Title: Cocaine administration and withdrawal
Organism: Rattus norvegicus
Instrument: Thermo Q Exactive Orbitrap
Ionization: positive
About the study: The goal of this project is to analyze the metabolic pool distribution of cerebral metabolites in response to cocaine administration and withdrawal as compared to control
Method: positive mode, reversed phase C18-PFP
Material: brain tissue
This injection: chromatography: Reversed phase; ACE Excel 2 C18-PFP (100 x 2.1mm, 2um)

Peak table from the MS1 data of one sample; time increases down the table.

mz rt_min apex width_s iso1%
689.4 6.20 2.7e4 7 -
267.9 6.20 3.9e4 7 -
298.4 6.20 2.9e4 3 -
254.8 6.21 8.0e4 11 -
253.1 6.21 3.4e4 19 -
237.1 6.22 3.8e4 20 -
260.2 6.22 3.4e4 4 -
155.1 6.23 1.2e5 9 -
141.2 6.23 8.7e4 10 -
279.0 6.23 4.6e4 6 -
297.1 6.23 4.2e4 4 -
266.0 6.23 3.7e4 10 -
267.1 6.23 3.3e4 8 -
269.9 6.23 3.2e4 7 -
219.1 6.23 2.9e4 24 -
401.6 6.23 2.9e4 4 -
511.5 6.23 2.9e4 3 -
268.2 6.24 8.2e4 9 -
423.1 6.24 6.9e4 2 -
424.3 6.24 3.4e4 3 -
288.9 6.24 6.6e4 5 -
235.0 6.24 2.7e4 28 -
322.8 6.25 2.7e4 16 -
208.8 6.26 1.2e5 4 -
105.0 6.26 6.2e4 4 -
394.5 6.26 4.8e4 4 -
277.0 6.26 3.6e4 3 -
260.9 6.26 2.9e4 6 -
204.1 6.26 8.5e4 9 -
174.2 6.26 8.4e4 4 -
200.1 6.26 8.0e4 7 -
202.0 6.26 5.6e4 28 -
218.1 6.26 4.3e4 15 -
297.9 6.26 4.0e4 6 -
286.0 6.26 3.6e4 6 -
306.9 6.26 3.5e4 6 -
299.0 6.26 3.4e4 19 -
247.0 6.26 3.0e4 7 -
233.1 6.26 3.0e4 8 -
306.0 6.26 2.9e4 10 -
371.9 6.26 2.8e4 3 -
231.0 6.26 2.8e4 6 -
310.9 6.26 2.8e4 5 -
524.2 6.26 2.8e4 9 -
250.0 6.26 2.7e4 15 -
98.0 6.27 4.5e4 14 -
303.9 6.27 4.4e4 5 -
216.1 6.27 3.7e4 12 -
281.0 6.27 3.5e4 15 -
272.0 6.27 2.9e4 12 -
278.1 6.27 2.8e4 5 -
346.1 6.27 2.6e4 2 -
223.9 6.28 5.8e4 15 -
252.1 6.28 3.5e4 13 -
128.2 6.28 3.2e4 21 -
220.1 6.29 4.6e4 12 -
309.8 6.29 3.1e4 19 -
262.0 6.29 3.1e4 8 -
293.9 6.29 3.0e4 11 -
340.0 6.29 2.7e4 8 -
212.0 6.29 7.0e4 9 -
123.2 6.29 4.2e4 10 -
222.0 6.29 4.0e4 29 -
308.9 6.29 3.7e4 12 -
221.1 6.29 3.5e4 14 -
293.0 6.29 3.1e4 9 -
236.1 6.29 2.8e4 12 -
295.0 6.30 8.9e4 4 -
296.8 6.30 3.8e4 6 -
279.9 6.30 3.7e4 12 -
295.8 6.31 4.5e4 8 -
276.0 6.31 2.9e4 14 -
281.8 6.31 2.7e4 6 -
193.2 6.31 5.5e4 20 -
95.3 6.33 5.4e4 5 -
225.0 6.42 2.8e4 33 -
95.7 6.44 7.7e4 6 -
210.8 6.46 7.6e4 28 -
95.6 6.59 4.2e4 4 -
96.2 6.62 5.7e4 6 -
